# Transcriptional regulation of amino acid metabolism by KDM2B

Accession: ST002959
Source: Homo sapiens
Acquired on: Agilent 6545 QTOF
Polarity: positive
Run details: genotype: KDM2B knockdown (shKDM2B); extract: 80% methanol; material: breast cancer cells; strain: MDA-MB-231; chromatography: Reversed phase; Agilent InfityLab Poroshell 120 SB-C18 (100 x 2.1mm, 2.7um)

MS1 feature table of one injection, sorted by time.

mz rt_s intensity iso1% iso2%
281.2577 1013 1.2e6 18 -
442.4433 1013 2.7e5 35 -
381.3826 1013 2.5e5 - -
330.2631 1013 1.7e5 - -
261.2416 1014 2.3e5 - -
278.2684 1014 1.7e5 - -
171.9889 1015 2.6e5 - -
494.3236 1016 4.2e5 26 -
416.3903 1016 3.4e5 - -
414.3564 1016 2.0e5 - -
288.1948 1016 1.8e5 - -
322.2944 1017 2.0e5 - -
253.2519 1018 3.3e5 - -
371.1006 1018 2.0e5 - -
344.3144 1019 1.6e6 21 -
228.1949 1019 1.6e6 - -
502.2919 1019 1.2e6 29 -
321.2391 1019 6.8e5 - -
326.2681 1019 6.5e5 24 -
311.2933 1019 5.8e5 - -
366.3204 1019 5.0e5 19 -
328.3203 1019 4.0e5 - -
330.2992 1019 2.7e5 - -
430.4060 1019 2.2e5 - -
458.3263 1019 2.1e5 - -
343.2836 1019 2.1e5 - -
183.1012 1019 1.6e5 - -
282.2500 1019 1.5e5 - -
443.3697 1019 1.5e5 - -
636.5917 1020 5.9e5 44 -
395.3983 1020 1.9e5 - -
349.2944 1020 1.6e5 - -
385.2026 1020 1.6e5 - -
438.2656 1021 7.4e5 29 18
410.3465 1021 6.7e5 - -
544.3398 1021 6.6e5 39 -
369.3831 1021 6.3e5 - -
227.2108 1021 1.7e5 - -
253.2156 1022 1.1e6 17 -
272.2580 1022 4.5e5 - -
293.2080 1022 4.0e5 14 -
520.3387 1022 3.8e5 29 -
324.2523 1022 2.5e5 - -
398.3733 1022 2.3e5 - -
235.2053 1022 2.1e5 - -
370.2940 1022 4.6e5 - -
298.2730 1022 3.9e5 - -
397.4136 1022 2.0e5 - -
323.2554 1022 2.0e5 - -
454.3730 1023 6.8e5 24 -
498.3985 1024 6.4e5 32 -
425.4086 1024 6.0e5 36 -
321.3142 1024 5.4e5 - -
265.2518 1024 2.4e5 - -
438.4112 1024 1.6e5 - -
436.2600 1024 1.1e6 21 -
380.1980 1024 1.0e6 - -
700.5062 1024 8.0e5 49 -
414.3206 1024 3.7e5 29 -
334.2942 1024 3.3e5 20 -
283.0726 1024 2.5e5 - -
385.1526 1024 2.0e5 - -
422.2886 1025 1.5e6 24 -
116.0705 1025 8.7e5 - -
405.2628 1025 5.3e5 36 -
332.3306 1025 5.2e5 - -
368.3149 1025 3.9e5 - -
318.2996 1026 1.4e6 18 -
542.4252 1026 5.7e5 30 -
301.2729 1026 2.8e5 - -
586.4512 1027 7.7e5 33 -
407.2784 1027 4.7e5 - -
458.3466 1027 3.5e5 31 -
381.2963 1027 1.2e6 21 -
630.4772 1027 6.8e5 34 -
647.6443 1027 5.3e5 44 -
267.2675 1027 4.9e5 23 -
404.3726 1027 3.9e5 - -
459.2389 1027 2.8e5 32 -
424.3046 1027 2.5e5 - -
341.3042 1028 1.0e6 17 -
502.3715 1028 3.5e5 39 -
674.5030 1028 3.2e5 39 -
315.2516 1028 2.5e5 - -
327.3356 1029 1.5e5 - -
326.3044 1030 5.8e5 - -
295.2736 1030 4.4e5 - -
546.3991 1030 4.2e5 45 -
358.3303 1030 2.4e5 - -
372.2402 1030 1.6e5 - -
281.2465 1031 5.1e5 - -
532.4387 1031 5.0e5 - -
530.3475 1031 4.3e5 - -
485.2892 1031 4.1e5 32 -
274.2733 1031 2.9e5 - -
321.2387 1031 2.1e5 - -
558.3790 1031 1.6e5 - -
303.2516 1031 7.1e5 - -
320.2787 1031 6.5e5 - -
590.4250 1031 3.5e5 48 -
634.4524 1031 3.5e5 36 -
544.3397 1031 2.0e5 - -
325.2340 1031 1.6e5 - -
185.1643 1032 2.1e5 - -
127.0725 1032 1.5e5 - -
962.6351 1032 1.5e5 - -
407.2682 1033 1.1e6 29 -
362.2099 1033 8.1e5 - -
199.1800 1033 7.6e5 - -
281.2576 1033 5.0e5 - -
435.2997 1033 3.1e5 - -
678.4785 1033 2.8e5 40 -
232.0749 1033 2.4e5 - -
131.9610 1033 2.0e5 - -
384.1921 1033 1.5e5 - -
468.4578 1033 1.9e5 42 -
722.5040 1033 1.9e5 40 -
111.0804 1033 1.7e5 - -
600.4120 1033 1.6e5 - -
208.0109 1034 2.9e5 - -
399.3569 1036 7.2e5 25 -
130.1587 1036 4.7e5 - -
456.3314 1036 1.7e5 - -
533.4419 1036 1.9e5 - -
422.2883 1037 7.5e5 24 -
127.1115 1037 4.0e5 - -
336.3096 1037 2.1e5 - -
281.2464 1038 7.3e5 - -
367.1325 1038 3.6e5 31 -
380.3359 1038 3.2e5 - -
114.0662 1038 1.8e5 - -
381.3832 1038 3.7e5 - -
708.5972 1038 2.2e5 - -
117.1022 1039 1.6e5 - -
496.3391 1040 1.1e6 30 -
335.1641 1040 2.1e5 - -
424.3618 1040 4.7e5 - -
450.3570 1041 1.7e5 - -
688.5202 1042 1.3e6 42 -
330.2090 1042 7.6e5 - -
290.2682 1042 6.0e5 - -
468.3878 1042 5.8e5 30 -
272.2578 1042 4.7e5 19 -
295.2237 1042 3.4e5 - -
398.3615 1042 1.6e5 - -
416.2671 1042 1.5e5 - -
512.4143 1043 7.9e5 30 -
732.5450 1043 6.6e5 37 -
522.4359 1043 2.1e5 - -
381.3364 1043 1.7e5 - -
389.2673 1043 2.5e5 - -
114.0550 1043 1.9e5 - -
556.4414 1044 1.2e6 34 5
255.2309 1044 1.1e6 18 -
292.2838 1044 6.2e5 - -
181.0488 1044 6.1e5 - -
275.2575 1044 5.9e5 17 -
336.3252 1044 4.7e5 - -
776.5721 1044 2.5e5 53 -
413.2650 1045 2.7e5 - -
242.2472 1045 1.6e6 19 -
454.4602 1045 1.8e5 38 -
319.2836 1046 1.6e5 - -
422.2884 1047 6.8e5 29 -
269.2466 1047 6.1e5 19 -
405.2634 1047 3.3e5 27 -
321.2388 1047 2.6e5 - -
287.2572 1047 1.8e5 - -
316.2840 1048 1.4e6 19 -
344.3152 1048 5.1e5 - -
263.2362 1048 2.8e5 24 -
371.3693 1048 1.6e5 - -
454.2925 1048 1.5e5 - -
314.2766 1048 1.5e5 - -
380.3360 1048 5.1e5 - -
302.2686 1048 3.4e5 - -
480.3070 1048 2.8e5 - -
417.3353 1048 1.9e5 - -
295.2627 1048 1.6e5 - -
227.2112 1048 1.6e5 - -
283.2623 1049 1.6e6 18 -
336.3252 1049 1.4e6 21 -
424.3618 1049 5.4e5 30 -
286.2730 1049 2.5e5 - -
301.2729 1049 1.8e5 - -
534.4356 1050 3.9e5 42 14
348.2731 1050 2.6e5 - -
334.2943 1050 2.2e5 - -
468.3878 1050 5.9e5 25 -
440.2670 1050 2.6e5 - -
593.5978 1051 8.2e5 44 -
414.2987 1051 7.2e5 29 -
389.2674 1051 5.8e5 22 -
424.3039 1051 4.8e5 - -
512.4142 1051 4.4e5 24 -
452.3356 1051 2.0e5 - -
407.2790 1051 1.5e5 - -
386.3615 1052 7.8e5 - -
340.3195 1052 4.3e5 - -
554.1747 1052 3.3e5 48 36
522.3536 1052 1.6e6 31 7
343.2621 1053 1.1e6 26 -
371.3148 1053 8.2e5 21 -
388.3403 1053 5.4e5 - -
280.2625 1053 4.4e5 - -
416.3721 1053 2.5e5 - -
414.4112 1053 2.1e5 32 -
548.4515 1053 1.8e5 - -
342.3351 1053 1.8e5 - -
357.3096 1053 1.5e5 - -
429.4295 1053 1.5e5 - -
368.4238 1055 7.4e5 28 -
387.3643 1055 4.0e5 - -
397.3774 1055 1.6e5 - -
352.3196 1055 1.2e6 27 -
114.0662 1055 2.0e5 - -
315.2517 1056 2.7e5 - -
334.2943 1057 3.5e5 - -
317.2681 1057 2.4e5 - -
530.3232 1057 1.6e5 - -
314.2679 1058 3.5e5 - -
117.1021 1058 1.7e5 - -
301.2730 1058 1.5e5 - -
344.3147 1059 3.0e5 34 -
284.2654 1059 2.3e5 - -
313.2727 1059 8.6e5 - -
316.2841 1059 8.3e5 - -
255.2309 1059 5.0e5 - -
272.2578 1059 5.0e5 17 -
158.0121 1059 2.1e5 - -
253.2517 1059 2.1e5 - -
321.2389 1059 2.0e5 - -
298.2728 1059 1.6e5 - -
480.3066 1060 3.5e5 24 -
524.2976 1060 2.1e5 - -
327.2992 1061 2.9e5 - -
438.3785 1062 1.1e6 - -
391.2020 1062 1.1e6 24 -
116.0704 1062 8.0e5 - -
251.0457 1062 6.8e5 13 -
436.2603 1062 4.2e5 - -
493.4077 1062 3.6e5 - -
384.3465 1062 3.1e5 - -
408.2294 1062 2.1e5 33 -
385.3492 1062 2.0e5 - -
572.5312 1062 1.8e5 - -
417.2985 1062 2.0e5 - -
492.4035 1064 1.1e6 - -
117.0908 1064 2.2e5 - -
736.5428 1064 1.2e6 54 15
764.5718 1064 6.2e5 57 17
300.2884 1064 5.5e5 14 -
750.5556 1064 3.7e5 61 17
441.2962 1064 3.6e5 27 -
553.4289 1064 2.9e5 24 -
685.4332 1064 2.4e5 45 -
350.3256 1065 4.5e5 24 -
586.3974 1065 3.5e5 45 -
597.4573 1065 3.1e5 39 -
684.2007 1065 1.5e5 62 -
522.3521 1066 1.3e6 27 6
702.5344 1066 1.1e6 38 13
269.2577 1066 2.2e5 - -
641.4823 1066 2.1e5 - -
394.3521 1066 7.7e5 25 -
746.5598 1066 4.6e5 43 -
381.3832 1066 2.6e5 39 -
790.5876 1066 2.1e5 54 -
606.4673 1066 1.5e5 65 -
457.4614 1067 1.1e6 12 -
439.3815 1067 3.3e5 - -
361.3120 1067 2.4e5 - -
401.3803 1067 2.1e5 - -
286.2732 1067 1.6e5 - -
309.2893 1068 5.2e5 - -
200.1641 1068 5.1e5 - -
482.4050 1069 1.6e6 28 -
251.2361 1069 5.4e5 19 -
144.0653 1069 1.5e5 - -
390.3123 1069 2.4e5 - -
311.2938 1069 1.5e5 - -
442.4435 1070 9.2e5 - -
572.4631 1070 3.4e5 - -
508.4198 1070 3.3e5 - -
346.2940 1070 3.2e5 - -
375.3098 1070 2.8e5 - -
348.2731 1070 2.8e5 - -
469.4618 1070 1.7e5 - -
550.3817 1072 4.8e5 40 -
301.3204 1072 3.5e5 23 -
278.2446 1072 1.5e5 - -
477.2918 1073 5.7e5 - -
509.3181 1073 1.9e5 - -
269.2465 1073 1.8e5 - -
353.2653 1073 1.6e5 - -
356.3509 1073 1.4e6 25 -
429.4392 1073 2.8e5 - -
258.2784 1073 2.7e5 - -
91.0392 1073 2.7e5 - -
401.4084 1073 2.5e5 - -
578.4125 1073 1.7e5 - -
310.2005 1073 1.5e5 - -
564.3963 1073 1.5e5 - -
582.5913 1074 1.6e6 42 -
89.1158 1074 4.2e5 - -
468.4583 1074 3.8e5 - -
330.2994 1074 3.0e5 - -
297.2784 1074 2.3e5 - -
471.4774 1074 2.0e5 - -
299.2570 1075 1.4e6 - -
316.2839 1075 1.3e6 17 -
354.3351 1075 4.9e5 - -
300.2888 1075 3.5e5 - -
321.2388 1075 2.8e5 - -
862.7520 1075 2.4e5 72 -
344.3153 1075 2.2e5 - -
412.4037 1076 7.6e5 - -
509.5035 1076 5.2e5 39 -
122.9746 1076 3.5e5 - -
443.4455 1076 2.9e5 - -
601.4381 1076 1.6e5 42 -
331.2473 1076 1.2e6 - -
903.8199 1076 3.7e5 - -
371.3691 1076 2.7e5 - -
572.5310 1076 2.4e5 - -
557.4129 1076 1.6e5 71 -
584.5989 1076 1.6e5 - -
367.3347 1076 1.5e5 - -
242.2105 1077 4.0e5 - -
550.6268 1077 2.8e5 52 -
535.3989 1077 1.5e5 72 -
116.1434 1078 8.8e5 - -
370.3664 1078 3.6e5 - -
353.3410 1078 3.4e5 - -
200.1640 1079 1.3e6 13 -
216.1587 1079 4.4e5 - -
403.3520 1079 3.7e5 34 -
215.1636 1079 1.6e5 - -
559.4918 1080 1.5e6 43 11
447.3453 1080 1.3e6 28 -
586.5462 1080 5.8e5 - -
470.4741 1080 5.4e5 - -
571.5281 1080 5.0e5 - -
545.4764 1080 3.5e5 - -
157.1332 1080 3.4e5 - -
929.8371 1080 2.6e5 57 -
528.4683 1080 2.6e5 - -
730.4526 1080 2.0e5 53 -
673.5647 1080 2.0e5 - -
414.4303 1080 1.7e5 - -
444.4226 1081 9.7e5 - -
706.5999 1081 5.5e5 63 85
405.2986 1081 4.4e5 - -
810.7898 1081 4.0e5 70 31
400.3771 1081 2.8e5 - -
386.3043 1082 5.3e5 - -
409.3852 1082 3.8e5 - -
507.4235 1082 1.8e5 - -
351.2885 1082 1.6e5 - -
476.4118 1083 1.1e6 - -
672.5665 1083 5.7e5 - -
478.3880 1083 1.1e6 - -
476.3002 1083 4.1e5 - -
638.5342 1083 3.2e5 - -
374.3066 1083 3.2e5 - -
431.2074 1083 2.8e5 - -
324.3248 1083 2.3e5 - -
904.8218 1083 1.8e5 38 -
585.5436 1084 1.2e6 - -
376.3412 1084 6.5e5 23 -
441.4105 1084 4.7e5 - -
239.2359 1084 3.9e5 - -
415.2361 1084 1.7e5 - -
527.4660 1085 6.1e5 - -
364.2760 1085 4.9e5 - -
928.8358 1085 3.4e5 - -
436.4328 1085 3.1e5 - -
401.3802 1085 2.8e5 - -
450.3570 1085 1.9e5 - -
425.3796 1085 1.7e5 - -
914.8203 1085 1.6e5 74 -
744.7055 1085 1.5e5 - -
475.2968 1085 1.4e6 - -
671.5631 1085 9.9e5 - -
536.1639 1085 2.9e5 50 30
506.4196 1086 4.5e5 - -
520.3547 1086 4.2e5 33 -
509.3724 1086 3.6e5 43 -
445.4246 1086 3.5e5 - -
270.2779 1086 1.9e5 - -
365.2690 1086 1.6e5 - -
735.6338 1086 1.5e5 - -
473.4569 1086 1.5e5 - -
282.2781 1087 1.1e6 - -
408.3667 1087 5.6e5 - -
600.4122 1087 2.4e5 - -
639.6572 1087 1.6e5 - -
172.9874 1087 1.5e5 - -
610.6242 1087 1.1e6 - -
452.3928 1087 1.0e6 28 -
